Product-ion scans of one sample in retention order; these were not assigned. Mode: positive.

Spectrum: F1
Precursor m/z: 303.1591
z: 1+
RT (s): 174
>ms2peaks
picco 109.101: 7 / picco 114.092: 6 /
picco 123.044: 10 / picco 135.044: 7 /
picco 147.044: 7 / picco 151.039: 33 /
picco 151.112: 6 / picco 165.054: 6 /
picco 273.148: 29 / picco 303.159: 100

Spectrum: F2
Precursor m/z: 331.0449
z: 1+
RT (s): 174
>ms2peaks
picco 151.039: 6 / picco 177.055: 4 /
picco 229.086: 4 / picco 271.023: 15 /
picco 299.018: 100 / picco 300.023: 7 /
picco 315.013: 7 / picco 316.021: 52 /
picco 317.025: 4 / picco 331.044: 55

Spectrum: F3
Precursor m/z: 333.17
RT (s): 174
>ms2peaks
picco 97.065: 7 / picco 99.081: 8 /
picco 173.096: 7 / picco 203.070: 14 /
picco 215.143: 37 / picco 221.081: 24 /
picco 231.065: 13 / picco 233.117: 20 /
picco 247.096: 6 / picco 333.169: 100

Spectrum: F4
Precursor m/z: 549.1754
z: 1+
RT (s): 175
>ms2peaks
picco 114.091: 4 / picco 123.044: 100 /
picco 124.047: 3 / picco 139.039: 49 /
picco 151.039: 7 / picco 169.100: 5 /
picco 213.091: 10 / picco 231.100: 3 /
picco 259.096: 6 / picco 273.075: 6

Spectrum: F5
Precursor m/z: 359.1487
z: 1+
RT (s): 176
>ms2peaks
picco 121.028: 47 / picco 240.078: 40 /
picco 253.086: 100 / picco 253.122: 39 /
picco 281.117: 35 / picco 283.096: 38 /
picco 299.127: 42 / picco 313.106: 100 /
picco 313.143: 68 / picco 327.122: 53

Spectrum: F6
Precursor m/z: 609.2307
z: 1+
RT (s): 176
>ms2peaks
picco 64.071: 13 / picco 114.091: 14 /
picco 379.115: 12 / picco 382.138: 25 /
picco 394.138: 29 / picco 397.125: 32 /
picco 411.143: 9 / picco 412.148: 100 /
picco 413.153: 13 / picco 609.228: 17

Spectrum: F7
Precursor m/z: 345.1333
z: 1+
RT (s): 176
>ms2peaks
picco 111.044: 31 / picco 139.039: 24 /
picco 239.070: 25 / picco 239.106: 27 /
picco 267.101: 50 / picco 268.072: 23 /
picco 269.081: 27 / picco 284.104: 27 /
picco 296.104: 24 / picco 299.092: 100

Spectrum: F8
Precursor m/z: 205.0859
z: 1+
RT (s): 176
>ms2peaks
picco 64.026: 4 / picco 115.054: 10 /
picco 117.070: 43 / picco 145.065: 100 /
picco 146.068: 5 / picco 155.060: 18 /
picco 161.060: 7 / picco 173.060: 55 /
picco 190.062: 12 / picco 205.086: 7

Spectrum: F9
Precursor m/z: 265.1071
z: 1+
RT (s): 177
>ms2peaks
picco 114.091: 9 / picco 117.070: 12 /
picco 145.065: 61 / picco 173.060: 100 /
picco 174.063: 8 / picco 187.075: 5 /
picco 190.062: 22 / picco 203.070: 15 /
picco 205.086: 33 / picco 217.086: 47

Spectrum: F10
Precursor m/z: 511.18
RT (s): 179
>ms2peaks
picco 114.091: 45 / picco 115.095: 5 /
picco 139.075: 7 / picco 165.054: 100 /
picco 166.058: 6 / picco 169.049: 11 /
picco 184.072: 6 / picco 185.079: 5 /
picco 209.165: 10 / picco 228.159: 6

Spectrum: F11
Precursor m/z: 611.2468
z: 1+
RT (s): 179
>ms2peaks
picco 114.091: 14 / picco 189.052: 100 /
picco 203.068: 38 / picco 204.074: 8 /
picco 205.046: 15 / picco 217.083: 36 /
picco 399.141: 13 / picco 413.155: 14 /
picco 414.165: 32 / picco 611.243: 13

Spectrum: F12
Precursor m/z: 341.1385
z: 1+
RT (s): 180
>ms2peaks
picco 114.091: 15 / picco 137.059: 7 /
picco 252.078: 3 / picco 265.085: 56 /
picco 266.093: 7 / picco 280.109: 2 /
picco 281.116: 5 / picco 291.101: 4 /
picco 309.112: 100 / picco 310.116: 11

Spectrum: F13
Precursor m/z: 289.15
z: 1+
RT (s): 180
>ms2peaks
picco 92.049: 3 / picco 94.065: 10 /
picco 195.091: 100 / picco 196.095: 20 /
picco 242.197: 2 / picco 289.152: 19

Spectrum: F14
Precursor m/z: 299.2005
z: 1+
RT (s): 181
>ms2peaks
picco 95.086: 18 / picco 107.085: 16 /
picco 121.101: 26 / picco 137.023: 25 /
picco 161.096: 18 / picco 229.195: 11 /
picco 243.210: 100 / picco 253.195: 39 /
picco 271.205: 37 / picco 299.199: 22

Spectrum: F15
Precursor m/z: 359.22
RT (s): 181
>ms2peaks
picco 83.011: 35 / picco 121.028: 6 /
picco 240.078: 6 / picco 253.085: 11 /
picco 299.127: 6 / picco 309.111: 6 /
picco 313.106: 11 / picco 313.143: 9 /
picco 327.122: 7 / picco 359.219: 100

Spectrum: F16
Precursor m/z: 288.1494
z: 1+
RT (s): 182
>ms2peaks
picco 94.065: 9 / picco 95.086: 1 /
picco 137.059: 1 / picco 146.020: 1 /
picco 195.091: 100 / picco 196.094: 6 /
picco 201.091: 1 / picco 241.194: 2 /
picco 242.199: 1 / picco 288.149: 64

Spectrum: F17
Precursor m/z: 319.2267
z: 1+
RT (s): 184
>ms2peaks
picco 107.086: 31 / picco 121.101: 21 /
picco 123.117: 23 / picco 135.117: 100 /
picco 147.080: 20 / picco 149.096: 28 /
picco 161.132: 25 / picco 257.190: 33 /
picco 301.215: 22 / picco 319.226: 92

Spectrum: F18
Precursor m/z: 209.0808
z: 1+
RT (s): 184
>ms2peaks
picco 91.055: 19 / picco 93.034: 30 /
picco 93.070: 16 / picco 106.041: 58 /
picco 121.065: 71 / picco 125.060: 20 /
picco 149.059: 100 / picco 177.054: 32 /
picco 181.085: 16 / picco 203.938: 36

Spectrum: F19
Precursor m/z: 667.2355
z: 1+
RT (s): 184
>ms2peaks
picco 114.091: 8 / picco 176.045: 3 /
picco 205.047: 11 / picco 219.063: 3 /
picco 231.063: 3 / picco 425.119: 30 /
picco 439.132: 4 / picco 440.144: 100 /
picco 441.146: 4 / picco 667.235: 13

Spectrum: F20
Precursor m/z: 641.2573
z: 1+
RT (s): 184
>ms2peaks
picco 114.091: 13 / picco 189.052: 54 /
picco 233.078: 92 / picco 234.086: 47 /
picco 247.094: 62 / picco 399.141: 30 /
picco 413.157: 100 / picco 414.161: 12 /
picco 429.151: 14 / picco 444.177: 20

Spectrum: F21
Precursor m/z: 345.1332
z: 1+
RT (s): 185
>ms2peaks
picco 235.075: 49 / picco 239.070: 58 /
picco 249.091: 49 / picco 251.070: 44 /
picco 253.085: 100 / picco 256.109: 42 /
picco 267.101: 65 / picco 269.080: 68 /
picco 281.080: 85 / picco 286.083: 41

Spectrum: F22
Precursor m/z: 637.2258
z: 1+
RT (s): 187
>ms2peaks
picco 64.056: 12 / picco 64.059: 51 /
picco 114.091: 9 / picco 185.169: 5 /
picco 380.040: 5 / picco 395.111: 9 /
picco 410.134: 50 / picco 425.120: 21 /
picco 440.143: 100 / picco 441.146: 5

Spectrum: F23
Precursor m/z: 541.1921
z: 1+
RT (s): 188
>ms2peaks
picco 81.034: 2 / picco 114.091: 7 /
picco 153.054: 6 / picco 154.062: 5 /
picco 167.069: 2 / picco 169.049: 10 /
picco 184.072: 11 / picco 185.080: 7 /
picco 195.065: 100 / picco 196.070: 2

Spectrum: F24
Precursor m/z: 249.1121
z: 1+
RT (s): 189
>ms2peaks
picco 131.085: 42 / picco 159.080: 96 /
picco 161.096: 26 / picco 173.059: 29 /
picco 181.086: 32 / picco 187.075: 100 /
picco 189.091: 55 / picco 217.085: 27 /
picco 219.101: 100 / picco 249.111: 25

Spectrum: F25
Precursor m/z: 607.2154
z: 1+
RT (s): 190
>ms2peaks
picco 63.906: 23 / picco 63.909: 15 /
picco 114.091: 3 / picco 141.188: 2 /
picco 144.822: 2 / picco 395.110: 19 /
picco 410.133: 100 / picco 411.137: 8 /
picco 432.809: 3 / picco 607.213: 13

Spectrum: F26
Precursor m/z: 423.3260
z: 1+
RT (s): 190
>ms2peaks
picco 95.086: 77 / picco 107.086: 63 /
picco 119.086: 48 / picco 121.101: 50 /
picco 135.117: 40 / picco 149.132: 40 /
picco 201.163: 48 / picco 281.226: 45 /
picco 377.320: 100 / picco 423.324: 55

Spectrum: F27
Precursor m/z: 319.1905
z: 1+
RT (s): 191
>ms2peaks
picco 64.094: 2 / picco 135.044: 3 /
picco 165.054: 4 / picco 185.096: 3 /
picco 215.106: 14 / picco 216.110: 3 /
picco 283.169: 3 / picco 289.179: 8 /
picco 290.183: 3 / picco 319.190: 100

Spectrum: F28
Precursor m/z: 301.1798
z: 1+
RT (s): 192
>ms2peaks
picco 81.070: 3 / picco 105.070: 4 /
picco 149.060: 5 / picco 161.060: 19 /
picco 163.075: 100 / picco 164.079: 5 /
picco 179.070: 4 / picco 268.145: 25 /
picco 283.169: 7 / picco 301.180: 21

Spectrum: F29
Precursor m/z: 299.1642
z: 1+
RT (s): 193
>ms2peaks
picco 95.086: 3 / picco 105.070: 5 /
picco 123.081: 12 / picco 145.065: 4 /
picco 147.080: 8 / picco 149.059: 5 /
picco 161.060: 22 / picco 163.075: 100 /
picco 164.079: 5 / picco 299.164: 33

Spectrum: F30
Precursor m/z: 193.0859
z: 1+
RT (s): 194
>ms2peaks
picco 79.055: 13 / picco 105.070: 100 /
picco 133.065: 97 / picco 135.080: 14 /
picco 135.117: 14 / picco 137.060: 24 /
picco 150.067: 24 / picco 161.059: 28 /
picco 165.091: 47 / picco 193.085: 53

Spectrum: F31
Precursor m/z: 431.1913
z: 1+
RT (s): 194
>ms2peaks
picco 57.071: 93 / picco 81.034: 45 /
picco 85.029: 30 / picco 85.065: 100 /
picco 97.029: 43 / picco 109.028: 45 /
picco 127.039: 34 / picco 153.054: 33 /
picco 185.081: 59 / picco 229.107: 28

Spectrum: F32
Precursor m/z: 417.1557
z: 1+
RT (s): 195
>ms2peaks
picco 63.946: 9 / picco 63.950: 33 /
picco 98.097: 14 / picco 163.075: 6 /
picco 167.070: 100 / picco 173.060: 18 /
picco 181.049: 60 / picco 191.070: 26 /
picco 205.086: 5 / picco 417.156: 83

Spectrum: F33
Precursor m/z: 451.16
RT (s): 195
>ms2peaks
picco 81.034: 10 / picco 85.029: 7 /
picco 97.029: 8 / picco 105.034: 100 /
picco 109.028: 10 / picco 114.091: 8 /
picco 123.044: 10 / picco 153.054: 4 /
picco 169.050: 10 / picco 185.080: 9

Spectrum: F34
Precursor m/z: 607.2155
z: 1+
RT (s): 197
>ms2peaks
picco 114.091: 5 / picco 121.967: 4 /
picco 166.915: 4 / picco 381.057: 4 /
picco 395.109: 19 / picco 410.081: 7 /
picco 410.133: 100 / picco 411.139: 5 /
picco 455.682: 4 / picco 607.209: 8

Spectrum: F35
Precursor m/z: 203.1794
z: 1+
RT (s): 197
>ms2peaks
picco 81.070: 24 / picco 95.086: 56 /
picco 105.070: 62 / picco 107.086: 29 /
picco 109.101: 48 / picco 119.085: 48 /
picco 133.101: 59 / picco 147.117: 95 /
picco 161.132: 36 / picco 203.179: 100

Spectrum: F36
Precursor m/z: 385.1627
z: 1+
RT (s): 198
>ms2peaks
picco 114.091: 19 / picco 125.057: 5 /
picco 126.065: 5 / picco 137.059: 3 /
picco 193.120: 10 / picco 194.128: 14 /
picco 214.023: 12 / picco 215.031: 100 /
picco 216.035: 3 / picco 385.162: 5

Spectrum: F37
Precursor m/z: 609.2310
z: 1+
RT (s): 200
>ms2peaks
picco 64.025: 10 / picco 64.029: 30 /
picco 201.051: 11 / picco 217.047: 12 /
picco 219.063: 12 / picco 234.086: 100 /
picco 367.113: 13 / picco 381.129: 24 /
picco 399.139: 11 / picco 429.153: 11

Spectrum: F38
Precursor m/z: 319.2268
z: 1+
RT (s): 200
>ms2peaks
picco 95.086: 56 / picco 107.086: 47 /
picco 109.101: 40 / picco 121.101: 60 /
picco 159.117: 25 / picco 175.148: 100 /
picco 215.107: 25 / picco 221.153: 50 /
picco 255.211: 42 / picco 283.205: 43

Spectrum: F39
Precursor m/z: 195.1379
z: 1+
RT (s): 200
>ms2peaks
picco 67.055: 59 / picco 79.055: 31 /
picco 81.070: 100 / picco 93.070: 62 /
picco 95.086: 42 / picco 107.086: 32 /
picco 118.925: 30 / picco 133.101: 44 /
picco 135.117: 75 / picco 159.117: 32

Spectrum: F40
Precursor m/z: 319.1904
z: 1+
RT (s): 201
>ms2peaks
picco 107.086: 19 / picco 121.101: 21 /
picco 125.060: 21 / picco 145.101: 20 /
picco 171.117: 13 / picco 175.148: 14 /
picco 213.127: 17 / picco 215.106: 18 /
picco 255.175: 18 / picco 319.189: 100

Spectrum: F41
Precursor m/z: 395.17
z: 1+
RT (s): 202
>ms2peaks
picco 57.070: 3 / picco 96.081: 3 /
picco 98.097: 100 / picco 99.100: 2 /
picco 114.091: 1 / picco 182.154: 20 /
picco 294.089: 3 / picco 311.117: 63 /
picco 312.118: 3 / picco 395.174: 2

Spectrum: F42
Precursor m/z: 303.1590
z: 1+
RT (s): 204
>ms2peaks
picco 97.065: 13 / picco 109.101: 28 /
picco 137.096: 17 / picco 151.039: 87 /
picco 151.112: 26 / picco 159.080: 29 /
picco 177.091: 25 / picco 179.106: 19 /
picco 191.070: 22 / picco 303.159: 100

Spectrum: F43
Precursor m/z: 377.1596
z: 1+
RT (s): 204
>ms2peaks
picco 81.070: 57 / picco 127.075: 54 /
picco 159.044: 51 / picco 177.054: 68 /
picco 187.075: 45 / picco 191.070: 100 /
picco 201.055: 48 / picco 215.070: 43 /
picco 219.065: 63 / picco 229.086: 48

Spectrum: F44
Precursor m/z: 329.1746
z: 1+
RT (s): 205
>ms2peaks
picco 173.096: 42 / picco 185.096: 7 /
picco 197.096: 100 / picco 198.100: 9 /
picco 199.111: 17 / picco 211.112: 20 /
picco 227.143: 15 / picco 241.085: 13 /
picco 265.158: 24 / picco 283.169: 9

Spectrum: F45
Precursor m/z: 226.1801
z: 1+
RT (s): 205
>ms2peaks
picco 69.070: 33 / picco 81.070: 68 /
picco 83.086: 69 / picco 95.086: 61 /
picco 97.101: 51 / picco 107.086: 43 /
picco 121.101: 38 / picco 163.148: 61 /
picco 180.174: 100 / picco 226.180: 33

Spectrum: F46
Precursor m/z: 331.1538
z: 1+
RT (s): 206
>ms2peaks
picco 95.086: 3 / picco 137.096: 7 /
picco 165.091: 4 / picco 193.049: 100 /
picco 194.052: 4 / picco 211.059: 6 /
picco 215.070: 3 / picco 272.067: 6 /
picco 285.853: 6 / picco 331.153: 37

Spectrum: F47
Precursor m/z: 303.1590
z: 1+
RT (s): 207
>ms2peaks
picco 97.065: 15 / picco 109.101: 30 /
picco 151.039: 88 / picco 151.075: 13 /
picco 151.111: 28 / picco 159.080: 31 /
picco 177.091: 28 / picco 179.106: 19 /
picco 191.070: 23 / picco 303.158: 100

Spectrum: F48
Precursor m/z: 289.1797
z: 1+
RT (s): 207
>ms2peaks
picco 137.059: 38 / picco 163.075: 74 /
picco 177.091: 100 / picco 189.091: 71 /
picco 191.107: 26 / picco 201.090: 50 /
picco 203.106: 56 / picco 215.106: 23 /
picco 231.137: 22 / picco 271.169: 42

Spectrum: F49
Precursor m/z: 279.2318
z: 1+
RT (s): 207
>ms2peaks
picco 67.055: 59 / picco 69.070: 36 /
picco 81.070: 100 / picco 93.070: 29 /
picco 95.086: 90 / picco 107.086: 22 /
picco 109.101: 54 / picco 121.101: 30 /
picco 135.117: 22 / picco 149.023: 35

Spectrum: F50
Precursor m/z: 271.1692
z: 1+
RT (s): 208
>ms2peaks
picco 95.086: 21 / picco 163.075: 100 /
picco 177.091: 97 / picco 189.091: 17 /
picco 201.091: 35 / picco 211.111: 17 /
picco 215.106: 40 / picco 229.122: 33 /
picco 253.158: 22 / picco 271.169: 68

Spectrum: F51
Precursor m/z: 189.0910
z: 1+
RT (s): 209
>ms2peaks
picco 105.070: 6 / picco 128.062: 14 /
picco 133.101: 6 / picco 143.085: 98 /
picco 144.089: 5 / picco 161.059: 7 /
picco 161.096: 9 / picco 171.080: 82 /
picco 174.067: 5 / picco 189.091: 100

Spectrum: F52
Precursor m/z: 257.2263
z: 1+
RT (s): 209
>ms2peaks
picco 81.070: 32 / picco 95.086: 38 /
picco 105.070: 46 / picco 109.101: 29 /
picco 121.101: 25 / picco 135.117: 30 /
picco 161.132: 44 / picco 175.148: 50 /
picco 201.164: 31 / picco 257.226: 100

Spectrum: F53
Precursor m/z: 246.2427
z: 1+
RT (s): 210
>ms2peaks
picco 57.070: 4 / picco 66.010: 2 /
picco 70.065: 5 / picco 88.076: 12 /
picco 102.091: 2 / picco 106.086: 9 /
picco 137.059: 1 / picco 202.216: 1 /
picco 228.232: 11 / picco 246.242: 100

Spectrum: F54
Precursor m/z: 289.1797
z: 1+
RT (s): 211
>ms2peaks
picco 137.059: 35 / picco 163.075: 80 /
picco 177.091: 100 / picco 189.091: 76 /
picco 191.106: 20 / picco 201.091: 36 /
picco 203.106: 62 / picco 205.122: 20 /
picco 231.137: 23 / picco 271.169: 30

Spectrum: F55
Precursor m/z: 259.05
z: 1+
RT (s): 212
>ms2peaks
picco 151.075: 5 / picco 176.083: 11 /
picco 202.086: 11 / picco 212.055: 12 /
picco 213.049: 52 / picco 231.059: 7 /
picco 240.050: 22 / picco 241.043: 100 /
picco 242.047: 7 / picco 259.054: 22

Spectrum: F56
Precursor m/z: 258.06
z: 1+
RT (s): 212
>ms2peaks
picco 151.075: 7 / picco 176.083: 18 /
picco 202.086: 12 / picco 211.052: 62 /
picco 212.055: 14 / picco 213.049: 21 /
picco 229.062: 7 / picco 239.046: 100 /
picco 240.050: 28 / picco 241.043: 34

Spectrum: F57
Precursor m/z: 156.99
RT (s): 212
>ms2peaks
picco 53.940: 8 / picco 74.938: 29 /
picco 78.997: 8 / picco 92.948: 11 /
picco 97.008: 16 / picco 106.992: 42 /
picco 115.964: 100 / picco 125.002: 57 /
picco 126.955: 10 / picco 133.974: 19

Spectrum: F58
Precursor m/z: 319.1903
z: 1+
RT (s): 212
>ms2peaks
picco 187.111: 18 / picco 189.091: 48 /
picco 199.111: 28 / picco 215.106: 100 /
picco 241.122: 29 / picco 241.158: 37 /
picco 243.138: 20 / picco 283.169: 37 /
picco 301.179: 39 / picco 319.190: 54

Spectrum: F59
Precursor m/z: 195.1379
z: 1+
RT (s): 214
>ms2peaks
picco 67.055: 56 / picco 81.070: 100 /
picco 91.054: 35 / picco 93.070: 87 /
picco 95.086: 44 / picco 107.086: 53 /
picco 118.925: 35 / picco 133.101: 55 /
picco 135.117: 72 / picco 159.117: 31

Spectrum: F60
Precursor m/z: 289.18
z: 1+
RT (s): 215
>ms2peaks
picco 97.065: 31 / picco 147.080: 59 /
picco 161.096: 100 / picco 162.099: 30 /
picco 171.080: 29 / picco 173.096: 36 /
picco 185.095: 34 / picco 186.099: 35 /
picco 187.112: 78 / picco 253.158: 29

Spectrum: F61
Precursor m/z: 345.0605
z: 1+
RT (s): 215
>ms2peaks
picco 285.039: 12 / picco 301.034: 4 /
picco 312.026: 3 / picco 313.034: 100 /
picco 314.039: 11 / picco 315.013: 12 /
picco 329.029: 7 / picco 330.036: 89 /
picco 331.040: 7 / picco 345.060: 74

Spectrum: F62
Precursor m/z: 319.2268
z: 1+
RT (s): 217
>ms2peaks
picco 81.070: 7 / picco 107.085: 12 /
picco 119.086: 40 / picco 121.101: 20 /
picco 133.101: 14 / picco 147.080: 15 /
picco 175.148: 100 / picco 221.153: 61 /
picco 255.211: 13 / picco 319.225: 17

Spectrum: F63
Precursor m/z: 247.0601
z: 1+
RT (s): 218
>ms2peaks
picco 217.013: 67 / picco 218.017: 4 /
picco 224.926: 1 / picco 231.029: 4 /
picco 232.036: 100 / picco 233.039: 7 /
picco 247.060: 87

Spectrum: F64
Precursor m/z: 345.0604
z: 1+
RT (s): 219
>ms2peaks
picco 285.039: 12 / picco 286.012: 2 /
picco 312.026: 2 / picco 313.034: 95 /
picco 314.039: 8 / picco 315.013: 11 /
picco 329.029: 8 / picco 330.036: 100 /
picco 331.040: 8 / picco 345.060: 68

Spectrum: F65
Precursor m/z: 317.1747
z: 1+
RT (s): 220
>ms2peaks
picco 187.111: 19 / picco 189.091: 50 /
picco 203.106: 19 / picco 215.106: 100 /
picco 243.138: 36 / picco 253.158: 18 /
picco 269.153: 28 / picco 281.153: 43 /
picco 287.164: 23 / picco 317.174: 37

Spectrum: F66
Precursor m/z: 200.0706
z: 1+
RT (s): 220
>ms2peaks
picco 185.047: 13 / picco 186.050: 2 /
picco 200.070: 100

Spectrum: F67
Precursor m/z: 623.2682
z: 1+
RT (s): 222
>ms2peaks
picco 253.068: 3 / picco 269.063: 6 /
picco 329.085: 6 / picco 401.193: 4 /
picco 443.202: 4 / picco 461.216: 6 /
picco 503.226: 11 / picco 563.246: 38 /
picco 564.254: 3 / picco 623.268: 100

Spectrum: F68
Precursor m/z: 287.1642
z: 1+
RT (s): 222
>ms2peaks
picco 64.005: 10 / picco 123.081: 11 /
picco 149.060: 35 / picco 189.091: 11 /
picco 213.128: 11 / picco 215.107: 35 /
picco 227.143: 10 / picco 229.123: 7 /
picco 269.154: 16 / picco 287.164: 100

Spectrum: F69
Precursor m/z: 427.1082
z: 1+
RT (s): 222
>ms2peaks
picco 262.029: 12 / picco 275.000: 9 /
picco 276.008: 6 / picco 285.021: 46 /
picco 302.024: 6 / picco 312.081: 13 /
picco 317.047: 100 / picco 329.011: 57 /
picco 329.046: 7 / picco 330.017: 20

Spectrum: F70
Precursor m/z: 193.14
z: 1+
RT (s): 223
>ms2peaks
picco 72.045: 4 / picco 91.055: 1 /
picco 100.076: 7 / picco 109.065: 1 /
picco 119.049: 100 / picco 120.053: 16 /
picco 193.142: 11

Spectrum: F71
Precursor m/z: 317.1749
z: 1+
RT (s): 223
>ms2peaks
picco 187.111: 20 / picco 189.091: 56 /
picco 203.106: 26 / picco 215.107: 100 /
picco 243.138: 39 / picco 253.159: 26 /
picco 269.153: 28 / picco 281.154: 42 /
picco 287.163: 21 / picco 317.175: 37

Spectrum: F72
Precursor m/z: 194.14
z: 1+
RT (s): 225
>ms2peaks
picco 72.045: 4 / picco 73.048: 2 /
picco 91.055: 1 / picco 92.058: 1 /
picco 100.076: 6 / picco 101.079: 5 /
picco 110.068: 1 / picco 119.049: 52 /
picco 120.053: 100 / picco 121.055: 7

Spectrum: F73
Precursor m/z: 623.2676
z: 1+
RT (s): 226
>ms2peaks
picco 59.083: 4 / picco 103.052: 4 /
picco 112.982: 4 / picco 114.091: 5 /
picco 269.063: 7 / picco 461.217: 6 /
picco 503.225: 9 / picco 563.245: 36 /
picco 564.242: 5 / picco 623.267: 100

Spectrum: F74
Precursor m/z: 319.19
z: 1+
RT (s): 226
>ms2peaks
picco 119.086: 5 / picco 121.101: 24 /
picco 165.054: 100 / picco 165.091: 6 /
picco 189.091: 5 / picco 205.084: 7 /
picco 215.107: 17 / picco 216.110: 7 /
picco 282.157: 7 / picco 319.190: 48

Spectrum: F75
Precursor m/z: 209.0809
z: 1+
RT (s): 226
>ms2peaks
picco 117.960: 5 / picco 139.075: 5 /
picco 149.059: 4 / picco 163.075: 41 /
picco 181.086: 26 / picco 185.928: 9 /
picco 191.070: 100 / picco 192.073: 8 /
picco 203.938: 22 / picco 209.080: 30

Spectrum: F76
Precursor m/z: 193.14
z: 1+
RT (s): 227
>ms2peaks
picco 72.045: 4 / picco 91.054: 1 /
picco 100.076: 7 / picco 105.070: 1 /
picco 109.065: 1 / picco 119.049: 100 /
picco 120.052: 15 / picco 133.065: 1 /
picco 193.142: 11

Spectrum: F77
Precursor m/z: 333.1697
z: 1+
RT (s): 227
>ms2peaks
picco 60.045: 22 / picco 221.080: 19 /
picco 237.127: 9 / picco 241.122: 8 /
picco 255.137: 38 / picco 265.122: 10 /
picco 269.154: 8 / picco 283.133: 100 /
picco 297.149: 11 / picco 333.169: 43

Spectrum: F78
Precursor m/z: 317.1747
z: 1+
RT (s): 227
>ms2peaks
picco 187.111: 19 / picco 189.091: 53 /
picco 203.107: 19 / picco 215.106: 100 /
picco 243.138: 32 / picco 253.159: 18 /
picco 269.153: 25 / picco 281.153: 42 /
picco 299.164: 22 / picco 317.174: 40

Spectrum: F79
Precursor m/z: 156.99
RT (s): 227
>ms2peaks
picco 74.938: 32 / picco 78.997: 7 /
picco 92.948: 11 / picco 97.008: 17 /
picco 106.992: 37 / picco 110.071: 5 /
picco 115.964: 100 / picco 125.002: 49 /
picco 126.955: 9 / picco 133.974: 19

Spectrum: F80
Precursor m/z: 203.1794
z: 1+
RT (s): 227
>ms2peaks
picco 81.070: 24 / picco 95.086: 59 /
picco 105.070: 28 / picco 107.086: 40 /
picco 109.101: 42 / picco 119.085: 34 /
picco 133.101: 33 / picco 147.117: 73 /
picco 161.132: 25 / picco 203.179: 100

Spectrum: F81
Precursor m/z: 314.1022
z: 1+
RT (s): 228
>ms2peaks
picco 64.900: 3 / picco 64.903: 2 /
picco 153.018: 1 / picco 218.868: 3 /
picco 284.055: 100 / picco 285.059: 6 /
picco 299.078: 45 / picco 300.082: 4 /
picco 314.102: 46

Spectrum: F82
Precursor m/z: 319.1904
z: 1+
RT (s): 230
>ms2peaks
picco 175.075: 17 / picco 189.091: 100 /
picco 199.112: 17 / picco 201.091: 15 /
picco 215.106: 37 / picco 241.122: 19 /
picco 241.158: 34 / picco 271.169: 32 /
picco 283.169: 39 / picco 301.179: 37

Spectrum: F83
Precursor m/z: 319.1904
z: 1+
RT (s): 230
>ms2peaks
picco 175.075: 16 / picco 189.091: 100 /
picco 190.094: 24 / picco 199.112: 15 /
picco 215.106: 37 / picco 241.122: 17 /
picco 241.158: 32 / picco 271.169: 26 /
picco 283.169: 30 / picco 301.179: 27

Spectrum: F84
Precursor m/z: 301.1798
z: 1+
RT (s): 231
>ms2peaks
picco 81.070: 20 / picco 105.070: 33 /
picco 175.075: 22 / picco 189.091: 100 /
picco 199.111: 31 / picco 215.106: 71 /
picco 241.122: 40 / picco 241.159: 38 /
picco 283.169: 57 / picco 301.179: 45

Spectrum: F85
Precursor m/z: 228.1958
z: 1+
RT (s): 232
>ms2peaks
picco 55.055: 19 / picco 67.055: 30 /
picco 69.070: 24 / picco 81.070: 45 /
picco 83.086: 41 / picco 95.086: 100 /
picco 97.101: 21 / picco 109.101: 60 /
picco 175.148: 23 / picco 212.065: 42

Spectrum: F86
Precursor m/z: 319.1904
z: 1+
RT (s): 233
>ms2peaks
picco 175.075: 17 / picco 189.091: 100 /
picco 199.112: 15 / picco 201.091: 15 /
picco 215.106: 32 / picco 241.122: 14 /
picco 241.158: 31 / picco 271.169: 31 /
picco 283.169: 39 / picco 301.180: 35

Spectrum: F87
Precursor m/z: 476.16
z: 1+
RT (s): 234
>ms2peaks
picco 63.941: 25 / picco 123.117: 2 /
picco 220.057: 2 / picco 348.981: 1 /
picco 409.266: 2 / picco 476.161: 100

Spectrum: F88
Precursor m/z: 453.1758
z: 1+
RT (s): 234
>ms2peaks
picco 55.055: 8 / picco 83.050: 15 /
picco 111.044: 18 / picco 127.075: 8 /
picco 149.023: 37 / picco 155.070: 95 /
picco 193.049: 100 / picco 237.076: 34 /
picco 255.086: 16 / picco 281.101: 25

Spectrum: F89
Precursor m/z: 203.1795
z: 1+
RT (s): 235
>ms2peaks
picco 95.086: 58 / picco 105.070: 32 /
picco 107.086: 34 / picco 109.101: 51 /
picco 119.086: 56 / picco 133.101: 39 /
picco 147.117: 58 / picco 161.132: 29 /
picco 175.148: 23 / picco 203.179: 100

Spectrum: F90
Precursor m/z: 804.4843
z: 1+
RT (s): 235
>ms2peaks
picco 632.373: 32 / picco 660.369: 90 /
picco 661.371: 9 / picco 704.433: 40 /
picco 705.433: 7 / picco 714.410: 20 /
picco 732.427: 100 / picco 733.423: 20 /
picco 776.489: 7 / picco 804.483: 47

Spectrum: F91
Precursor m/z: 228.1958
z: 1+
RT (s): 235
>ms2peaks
picco 55.055: 20 / picco 67.055: 31 /
picco 69.070: 22 / picco 81.070: 49 /
picco 83.086: 38 / picco 95.086: 100 /
picco 97.101: 23 / picco 109.101: 58 /
picco 133.101: 17 / picco 175.148: 19

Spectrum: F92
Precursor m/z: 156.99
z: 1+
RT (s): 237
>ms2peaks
picco 53.940: 6 / picco 74.938: 35 /
picco 78.997: 7 / picco 92.948: 10 /
picco 97.008: 17 / picco 106.992: 38 /
picco 115.964: 100 / picco 125.002: 50 /
picco 126.955: 8 / picco 133.974: 21

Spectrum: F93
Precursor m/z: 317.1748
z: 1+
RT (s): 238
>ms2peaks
picco 60.045: 2 / picco 81.070: 2 /
picco 135.080: 2 / picco 149.060: 16 /
picco 149.096: 2 / picco 189.091: 4 /
picco 199.111: 2 / picco 215.107: 5 /
picco 271.205: 4 / picco 317.175: 100

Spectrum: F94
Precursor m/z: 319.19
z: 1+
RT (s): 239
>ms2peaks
picco 121.101: 12 / picco 149.060: 27 /
picco 150.063: 28 / picco 165.054: 100 /
picco 189.090: 13 / picco 200.115: 6 /
picco 215.107: 17 / picco 251.143: 5 /
picco 283.169: 9 / picco 301.179: 6

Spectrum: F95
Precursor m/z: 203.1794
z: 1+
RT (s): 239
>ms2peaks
picco 81.070: 26 / picco 95.086: 57 /
picco 105.070: 29 / picco 107.086: 33 /
picco 109.101: 41 / picco 119.086: 38 /
picco 133.101: 40 / picco 147.117: 76 /
picco 161.132: 23 / picco 203.179: 100

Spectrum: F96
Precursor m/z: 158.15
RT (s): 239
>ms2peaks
picco 55.935: 51 / picco 78.997: 15 /
picco 97.008: 31 / picco 106.992: 83 /
picco 117.960: 20 / picco 125.002: 100 /
picco 128.951: 57 / picco 135.945: 29 /
picco 146.961: 21 / picco 158.154: 28

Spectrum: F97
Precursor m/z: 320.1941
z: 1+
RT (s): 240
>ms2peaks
picco 121.101: 11 / picco 165.055: 100 /
picco 166.058: 16 / picco 191.070: 4 /
picco 207.101: 5 / picco 215.107: 13 /
picco 229.122: 4 / picco 251.144: 5 /
picco 283.169: 4 / picco 320.191: 11

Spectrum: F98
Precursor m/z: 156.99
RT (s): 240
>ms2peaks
picco 53.940: 5 / picco 74.938: 32 /
picco 78.998: 5 / picco 92.948: 10 /
picco 97.008: 13 / picco 106.992: 31 /
picco 115.964: 100 / picco 125.003: 40 /
picco 126.955: 6 / picco 133.975: 22

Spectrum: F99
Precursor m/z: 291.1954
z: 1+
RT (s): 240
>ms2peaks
picco 79.055: 47 / picco 81.070: 71 /
picco 105.070: 50 / picco 109.065: 46 /
picco 119.086: 100 / picco 121.065: 44 /
picco 131.086: 62 / picco 135.080: 84 /
picco 145.101: 62 / picco 147.080: 68

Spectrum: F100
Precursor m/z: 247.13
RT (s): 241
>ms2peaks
picco 169.101: 64 / picco 170.104: 4 /
picco 171.080: 12 / picco 183.117: 32 /
picco 187.112: 11 / picco 193.101: 4 /
picco 211.112: 100 / picco 212.115: 7 /
picco 229.122: 17 / picco 247.133: 18

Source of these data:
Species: Euphorbiaceae
Acquired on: Q-Exactive Plus
Preparation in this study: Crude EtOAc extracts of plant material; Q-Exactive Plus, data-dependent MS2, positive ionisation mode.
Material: plant crude extract
Setting: New Caledonia
Extract: ethyl acetate
Method: Q-Exactive Plus, ddMS2, positive mode
Data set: New Caledonian Euphorbiaceae part1
